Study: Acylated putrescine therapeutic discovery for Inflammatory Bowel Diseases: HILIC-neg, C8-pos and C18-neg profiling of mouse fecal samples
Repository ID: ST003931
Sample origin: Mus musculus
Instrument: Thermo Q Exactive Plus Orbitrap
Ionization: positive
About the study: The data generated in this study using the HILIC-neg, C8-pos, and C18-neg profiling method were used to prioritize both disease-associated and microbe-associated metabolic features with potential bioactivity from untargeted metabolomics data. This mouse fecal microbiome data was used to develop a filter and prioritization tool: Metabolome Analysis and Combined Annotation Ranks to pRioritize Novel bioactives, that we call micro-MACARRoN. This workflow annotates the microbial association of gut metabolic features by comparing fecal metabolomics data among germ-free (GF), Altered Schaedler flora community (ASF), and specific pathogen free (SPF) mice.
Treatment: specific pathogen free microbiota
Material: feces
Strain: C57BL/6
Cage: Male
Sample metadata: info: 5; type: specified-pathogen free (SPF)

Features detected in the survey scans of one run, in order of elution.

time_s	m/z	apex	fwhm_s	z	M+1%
510	865.529	3.6e5	3	-	-
510	538.399	3.3e5	4	-	-
510	885.981	2.7e5	9	-	-
510	666.640	1.5e6	4	1	48
510	658.239	8.7e5	8	-	-
510	848.539	5.5e5	3	1	52
510	622.217	4.9e5	9	-	-
511	669.245	8.0e5	8	-	-
511	680.001	5.1e5	7	2	91
511	611.210	4.1e5	9	-	-
511	886.651	3.2e5	8	-	-
511	808.267	1.1e6	9	-	-
511	610.960	1.0e6	7	-	-
511	793.257	8.4e5	10	-	-
511	804.551	5.0e5	3	-	-
511	658.741	3.8e5	8	-	-
511	716.775	2.7e5	6	-	-
512	610.458	8.0e5	8	-	-
512	600.204	3.7e5	8	-	-
512	717.027	2.8e5	5	-	-
512	668.995	5.0e5	9	-	-
512	610.709	1.1e6	9	-	-
512	599.450	5.9e5	8	1	30
512	808.936	5.6e5	7	-	-
512	886.316	4.2e5	8	-	-
512	871.306	4.1e5	7	3	124
512	805.555	2.9e5	4	-	-
512	793.591	1.2e6	9	1	19
513	657.988	6.4e5	8	2	123
513	794.260	4.9e5	8	-	-
513	733.576	3.0e5	3	1	67
513	512.483	2.8e5	3	1	36
513	586.518	8.9e5	5	1	37
513	538.520	8.9e5	4	1	41
513	728.619	7.4e5	3	-	-
513	871.975	3.9e5	7	-	-
513	694.511	3.1e5	9	-	-
513	779.919	3.5e5	9	-	-
513	546.525	2.8e5	4	1	31
513	599.702	1.1e6	9	-	-
513	586.439	5.6e5	4	1	37
513	647.734	4.1e5	7	-	-
513	560.502	3.4e5	5	1	42
513	647.985	2.6e5	7	-	-
514	564.536	6.9e5	4	1	46
514	636.727	4.8e5	7	-	-
514	856.631	4.1e5	7	3	145
514	729.623	3.9e5	4	-	-
514	793.926	9.5e5	8	-	-
514	635.975	7.1e5	9	-	-
514	705.769	3.9e5	6	-	-
514	582.510	3.8e5	4	1	31
514	599.953	7.4e5	8	-	-
514	842.290	6.8e5	9	1	25
514	615.498	5.3e5	3	1	40
514	587.466	4.7e5	5	1	40
514	766.559	3.9e5	5	-	-
514	594.509	3.7e5	3	1	39
514	299.258	3.2e5	12	-	-
514	623.386	2.6e5	4	1	51
514	647.232	1.0e6	8	-	-
514	577.519	4.0e5	8	-	-
514	601.496	3.8e5	4	1	38
514	705.520	2.7e5	5	2	125
515	779.251	1.3e6	9	-	-
515	704.567	8.1e5	4	1	39
515	646.982	7.4e5	9	2	105
515	694.762	5.3e5	7	2	58
515	674.593	4.9e5	5	1	48
515	777.549	4.9e5	4	1	30
515	584.562	3.4e5	4	1	42
515	588.696	1.3e6	9	-	-
515	588.445	1.0e6	9	2	96
515	841.955	5.0e5	8	-	-
515	692.523	2.7e5	8	1	42
516	778.582	1.5e6	9	1	52
516	746.570	8.0e5	5	1	43
516	606.544	2.5e5	4	1	50
516	636.226	1.0e6	9	-	-
516	905.663	2.7e5	7	3	86
516	537.536	8.0e5	4	1	35
516	695.013	4.5e5	5	-	-
516	532.472	2.8e5	5	1	40
516	636.477	8.3e5	7	-	-
516	827.280	6.0e5	7	3	129
516	683.505	4.3e5	7	1	37
516	842.958	2.9e5	8	-	-
517	625.219	9.6e5	8	-	-
517	589.197	5.4e5	7	-	-
517	568.566	3.4e5	4	1	47
517	673.000	6.4e5	8	-	-
517	683.756	5.7e5	7	2	54
517	842.624	5.4e5	9	-	-
517	812.604	5.3e5	6	1	59
517	624.968	6.6e5	8	2	115
517	684.006	5.1e5	7	-	-
517	673.251	3.5e5	6	-	-
518	827.948	5.7e5	9	-	-
518	672.499	4.3e5	10	-	-
518	625.721	3.8e5	8	-	-
518	828.283	3.4e5	9	-	-
518	604.528	3.0e5	4	-	-
518	891.322	3.1e5	9	-	-
518	614.463	7.3e5	8	-	-
519	558.509	5.5e5	10	-	-
519	563.465	9.2e5	9	-	-
519	561.488	6.6e5	4	1	40
519	742.539	4.8e5	5	1	43
519	754.635	3.7e5	3	1	52
519	279.232	2.7e5	13	-	-
519	672.749	7.9e5	7	-	-
519	409.383	6.5e5	7	1	34
519	718.569	5.7e5	5	-	-
519	578.514	5.7e5	4	1	36
519	625.424	3.2e5	6	-	-
519	709.022	2.7e5	7	-	-
519	890.653	2.5e5	7	-	-
520	661.743	7.5e5	7	2	56
520	613.962	7.4e5	7	1	31
520	720.530	2.9e5	4	-	-
520	874.554	3.7e5	4	1	50
520	667.548	1.0e6	4	1	44
520	717.564	1.0e6	5	-	-
520	890.988	3.5e5	8	-	-
520	798.263	1.5e6	9	-	-
520	808.584	1.0e6	6	1	50
520	812.939	9.2e5	9	3	82
520	661.492	5.5e5	8	-	-
520	620.523	3.1e5	5	1	42
521	614.213	9.7e5	7	2	38
521	756.551	3.5e5	4	1	45
521	650.736	9.0e5	8	1	11
521	798.932	5.9e5	9	-	-
521	602.955	1.0e6	7	2	89
521	661.993	6.0e5	7	-	-
521	875.978	3.6e5	6	3	112
521	861.303	3.5e5	9	3	136
521	650.485	6.5e5	7	2	105
522	603.206	1.3e6	9	-	-
522	797.929	1.2e6	9	-	-
522	812.622	8.8e5	3	1	46
522	790.640	7.9e5	4	1	52
522	566.551	4.9e5	4	1	41
522	588.533	4.9e5	4	1	35
522	698.517	4.2e5	7	-	-
522	564.468	3.3e5	9	-	-
522	799.266	3.0e5	8	-	-
522	651.238	4.3e5	6	-	-
522	698.266	3.9e5	9	-	-
522	651.488	2.6e5	3	-	-
523	558.488	3.8e5	4	1	42
523	523.472	2.7e5	5	-	-
523	698.016	3.7e5	4	-	-
523	709.273	3.1e5	9	2	57
523	798.598	9.8e5	9	1	15
523	599.408	7.2e5	5	-	-
523	603.708	5.1e5	8	-	-
523	735.539	5.1e5	5	1	49
523	803.564	5.0e5	3	1	51
523	486.452	4.8e5	6	-	-
523	846.627	3.6e5	9	-	-
523	639.730	8.1e5	7	2	52
523	639.981	6.1e5	8	-	-
523	564.535	3.3e5	5	1	39
523	707.558	2.9e5	3	1	54
524	847.296	4.5e5	8	-	-
524	687.761	3.1e5	8	-	-
524	600.411	2.9e5	5	1	21
524	608.469	4.3e5	4	1	43
524	591.441	3.8e5	6	1	32
524	753.549	2.8e5	6	-	-
524	846.962	5.2e5	7	-	-
524	687.260	5.2e5	6	-	-
524	629.225	3.1e5	9	-	-
525	687.009	3.3e5	9	2	129
525	772.586	6.4e5	4	1	50
525	831.952	4.4e5	8	1	64
525	526.520	3.3e5	5	1	32
525	553.438	1.1e6	4	1	33
525	629.454	4.2e5	4	1	47
525	637.459	4.0e5	4	1	57
525	792.599	3.9e5	5	-	-
525	628.723	8.2e5	7	-	-
525	676.254	6.6e5	7	2	43
525	676.504	4.6e5	9	-	-
526	551.425	7.1e5	6	-	-
526	622.541	4.5e5	4	1	53
526	719.588	4.1e5	6	-	-
526	832.286	6.5e5	9	1	20
526	895.660	2.9e5	7	-	-
526	628.473	6.2e5	9	2	101
527	617.467	7.9e5	9	-	-
527	676.003	4.7e5	6	1	36
527	724.035	2.6e5	3	-	-
527	723.784	2.5e5	7	-	-
527	664.996	5.1e5	7	-	-
527	832.620	4.0e5	10	-	-
527	880.984	3.9e5	7	-	-
528	718.583	8.5e5	6	-	-
528	709.538	6.2e5	4	1	44
528	601.478	4.9e5	5	1	47
528	618.218	4.5e5	9	-	-
528	818.279	4.3e5	8	-	-
528	817.945	8.4e5	7	1	11
528	665.498	5.9e5	7	-	-
528	865.974	2.9e5	3	-	-
528	881.319	2.5e5	10	-	-
529	617.717	1.1e6	9	-	-
529	665.533	9.1e5	5	1	40
529	702.625	6.9e5	4	1	47
529	665.247	6.6e5	9	2	59
529	742.575	5.2e5	5	1	53
529	596.524	4.1e5	6	-	-
529	712.776	3.8e5	7	-	-
529	582.546	2.5e5	5	-	-
529	766.574	1.4e6	4	1	47
529	617.967	8.7e5	8	-	-
529	817.276	7.7e5	8	-	-
529	718.538	5.9e5	5	1	34
529	744.590	4.7e5	4	-	-
530	724.526	7.0e5	3	1	50
530	653.990	5.6e5	7	2	103
530	691.015	3.0e5	5	-	-
530	579.535	2.7e5	6	-	-
530	810.601	9.7e5	6	1	49
530	701.517	2.5e5	7	-	-
531	599.502	1.3e6	4	-	-
531	654.240	6.5e5	9	2	85
531	643.484	5.4e5	7	-	-
531	619.522	3.8e5	3	-	-
531	701.769	4.1e5	7	-	-
531	716.617	2.8e5	3	1	49
531	690.764	4.9e5	7	-	-
531	702.022	3.8e5	6	2	46
531	756.597	3.3e5	4	1	49
532	675.567	1.5e6	4	1	55
532	768.578	1.5e6	3	1	55
532	628.588	1.4e6	3	1	43
532	817.611	1.1e6	9	-	-
532	851.634	6.8e5	3	1	14
532	600.505	6.3e5	4	-	-
532	866.308	4.5e5	6	3	78
532	683.502	4.4e5	6	-	-
532	701.465	3.5e5	3	1	43
532	690.512	2.8e5	5	1	71
532	642.982	5.9e5	6	1	31
532	643.233	5.9e5	8	2	54
532	678.545	4.9e5	3	1	52
532	566.552	3.9e5	3	1	48
532	660.578	3.8e5	5	1	42
532	692.561	3.7e5	3	-	-
532	851.968	3.6e5	7	-	-
532	680.258	2.5e5	8	-	-
532	837.627	3.3e5	8	-	-
532	691.264	3.0e5	5	-	-
532	836.958	7.3e5	8	1	20
532	680.007	4.2e5	7	-	-
533	774.608	6.3e5	4	1	67
533	864.595	4.9e5	4	-	-
533	851.299	3.6e5	5	-	-
533	537.488	3.0e5	10	-	-
533	514.519	3.0e5	3	1	48
533	727.287	2.8e5	6	-	-
533	915.006	2.5e5	3	-	-
533	632.728	5.0e5	6	-	-
533	794.612	7.8e5	5	-	-
533	631.976	7.1e5	8	1	32
533	772.629	6.2e5	4	1	50
533	679.756	5.5e5	6	-	-
533	423.399	4.2e5	5	1	42
534	779.564	7.9e5	5	1	59
534	842.672	5.9e5	4	1	66
534	836.625	5.9e5	7	-	-
534	679.505	4.5e5	5	1	31
534	385.383	4.0e5	7	1	33
534	584.525	3.7e5	5	1	47
534	705.412	2.7e5	3	2	68
534	632.227	9.7e5	7	-	-
534	837.293	6.1e5	7	-	-
534	668.500	3.4e5	7	2	123
534	589.480	3.2e5	5	1	38
534	814.506	2.7e5	6	1	54
534	669.252	2.6e5	6	-	-
535	864.654	6.0e5	4	1	56
535	795.615	3.5e5	6	-	-
535	581.448	2.9e5	4	-	-
535	716.531	2.7e5	8	-	-
535	716.281	2.7e5	8	-	-
536	834.601	2.7e5	4	1	56
536	572.525	9.8e5	5	1	35
536	668.751	5.2e5	8	-	-
536	749.554	8.5e5	5	1	46
536	577.481	1.3e6	5	1	35
536	613.423	7.1e5	5	1	47
536	630.544	5.1e5	4	1	44
536	610.484	4.7e5	4	-	-
536	608.562	4.2e5	5	1	41
536	657.995	3.7e5	8	-	-
536	885.657	2.6e5	5	-	-
536	792.590	2.6e5	4	1	57
537	627.497	3.0e5	4	1	56
537	622.541	2.6e5	4	1	44
537	339.289	3.4e5	8	1	26
537	505.498	8.0e5	4	1	33
537	714.625	7.5e5	5	1	48
537	306.277	4.5e5	14	-	-
537	850.806	2.7e5	4	3	82
538	808.583	1.2e6	4	1	50
538	545.491	8.0e5	4	1	36
538	554.551	5.2e5	4	1	45
538	353.266	5.0e5	16	-	-
538	657.744	4.7e5	7	2	58
538	705.274	3.4e5	7	2	50
538	870.981	2.7e5	9	-	-
538	563.504	3.7e5	5	1	37
538	855.971	3.2e5	9	3	155
538	718.574	2.7e5	4	-	-
538	705.526	2.5e5	7	-	-
539	744.555	6.5e5	4	1	52
539	449.154	3.8e5	8	-	-
539	770.606	2.7e5	5	1	47
539	657.495	2.8e5	7	-	-
539	646.738	7.1e5	9	2	49
539	568.567	3.9e5	3	1	36
539	590.550	3.2e5	6	1	45
540	694.268	2.8e5	9	2	68
540	500.468	2.7e5	4	1	34
540	856.640	4.3e5	7	-	-
540	768.554	3.6e5	3	1	54
540	707.580	6.1e5	6	1	53
540	646.487	5.8e5	8	2	113
540	694.519	2.6e5	6	-	-
541	737.554	1.3e6	5	1	45
541	683.261	4.7e5	5	-	-
542	732.599	7.2e5	4	1	48
542	651.568	3.8e5	5	1	61
542	575.503	1.6e6	5	1	40
542	337.273	1.1e6	4	1	23
542	774.601	5.2e5	5	1	50
542	593.514	4.9e5	4	1	40
543	672.504	3.2e5	6	-	-
543	983.875	7.8e5	3	1	72
543	612.591	5.3e5	3	1	37
543	634.573	3.0e5	4	-	-
543	660.997	3.7e5	7	-	-
543	490.462	1.5e6	3	1	35
543	614.554	3.1e5	9	-	-
544	495.417	4.3e5	4	1	46
544	672.254	3.4e5	8	2	47
544	504.478	3.0e5	3	1	39
544	565.567	1.1e6	4	1	38
544	702.601	1.1e6	3	1	45
544	680.619	1.0e6	3	1	45
545	632.559	9.2e5	4	1	41
545	610.577	8.2e5	5	1	44
545	875.653	3.0e5	8	3	100
545	664.585	2.7e5	4	1	42
546	661.248	5.2e5	7	2	60
546	642.603	3.4e5	4	1	42
546	746.606	1.2e6	5	-	-
546	813.504	2.9e5	5	3	77
546	547.470	5.4e5	5	-	-
546	661.499	4.8e5	7	-	-
546	603.496	4.0e5	3	1	40
546	592.449	2.6e5	4	-	-
547	744.591	9.9e5	4	1	49
547	747.610	5.3e5	5	1	31
547	399.399	5.1e5	5	1	31
547	828.521	4.8e5	4	1	66
547	674.572	3.3e5	5	1	53
547	812.836	3.2e5	4	3	124
547	702.543	1.5e6	4	1	47
547	589.532	2.9e5	3	1	38
547	770.569	2.5e5	4	1	56
547	762.601	7.7e5	3	1	39
547	598.541	3.7e5	5	1	49
547	569.433	3.5e5	3	1	50
547	475.415	1.0e6	4	1	35
547	820.678	5.0e5	3	-	-
547	578.530	4.7e5	5	-	-
547	509.529	2.9e5	3	-	-
548	419.352	4.4e5	4	1	30
548	579.533	2.5e5	6	1	35
548	764.573	1.5e6	5	1	30
548	656.618	4.2e5	4	-	-
548	814.622	3.1e5	4	-	-
548	624.499	2.9e5	6	1	56
549	677.583	4.8e5	4	-	-
549	339.289	1.3e6	4	1	22
549	619.529	1.1e6	4	1	53
549	708.510	3.9e5	5	-	-
550	337.273	1.2e6	4	1	22
550	762.558	2.6e5	5	-	-
550	654.604	4.7e5	4	1	42
550	675.758	4.5e5	7	-	-
550	327.078	2.8e5	4	1	21
550	678.582	2.6e5	4	-	-
550	676.009	4.7e5	4	-	-
550	686.764	3.2e5	6	-	-
550	701.409	7.3e5	6	1	49
